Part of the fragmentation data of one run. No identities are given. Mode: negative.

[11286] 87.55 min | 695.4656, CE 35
279.3350 / 100, 415.3322 / 78, 630.9790 / 66, 433.2040 / 45, 461.3085 / 20, 225.1197 / 16, 677.3615 / 14, 414.6965 / 13, 441.2445 / 11, 277.3391 / 8

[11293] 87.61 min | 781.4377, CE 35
735.3123 / 100, 763.1243 / 60, 761.3122 / 19, 581.1009 / 15, 690.9668 / 13, 531.0687 / 13, 279.2230 / 11, 631.3333 / 11, 463.7755 / 10, 417.2999 / 9

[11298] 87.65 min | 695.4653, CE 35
279.2297 / 100, 415.3251 / 96, 630.9635 / 87, 433.3733 / 35, 443.1627 / 15, 677.6137 / 12, 651.4046 / 8, 461.2629 / 8, 414.1979 / 6, 417.0754 / 6

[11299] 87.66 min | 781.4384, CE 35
735.2519 / 100, 763.2239 / 64, 475.3210 / 32, 697.2976 / 17, 451.1376 / 17, 383.1387 / 11, 705.3315 / 10, 525.1794 / 10, 431.1124 / 8, 381.2227 / 8

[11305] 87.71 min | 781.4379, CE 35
735.3588 / 100, 763.5372 / 52, 381.1274 / 18, 593.7016 / 16, 365.6873 / 14, 745.6589 / 12, 450.2803 / 11, 575.4091 / 9, 720.5258 / 8, 439.1962 / 7

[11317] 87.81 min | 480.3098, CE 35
255.2151 / 100, 224.0957 / 4

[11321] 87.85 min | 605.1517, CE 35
269.1845 / 100, 563.2185 / 62, 473.2074 / 34, 545.1828 / 26, 443.1409 / 6, 311.1571 / 5, 268.1685 / 3

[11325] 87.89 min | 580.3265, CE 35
562.3420 / 100, 365.3816 / 11

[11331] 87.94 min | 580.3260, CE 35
562.2744 / 100, 365.3291 / 9, 347.4211 / 7

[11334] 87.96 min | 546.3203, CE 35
349.3356 / 100

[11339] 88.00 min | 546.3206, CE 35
349.3091 / 100

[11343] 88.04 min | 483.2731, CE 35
153.0206 / 100, 227.0957 / 76, 391.2365 / 63, 245.0748 / 33, 465.4431 / 28, 423.3553 / 16, 464.8025 / 13, 409.3141 / 10, 438.5132 / 6, 439.5095 / 6

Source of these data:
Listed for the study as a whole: Petroselinum crispum, blank sample
Instrument: LTQ-FT (Thermo Fisher Scientific)
Sample: organism: Petroselinum crispum; tissue: shoot; treatment: greenhouse grown, 34S labeled; cultivar: Paramount
Title: LC-MS analysis of parsley
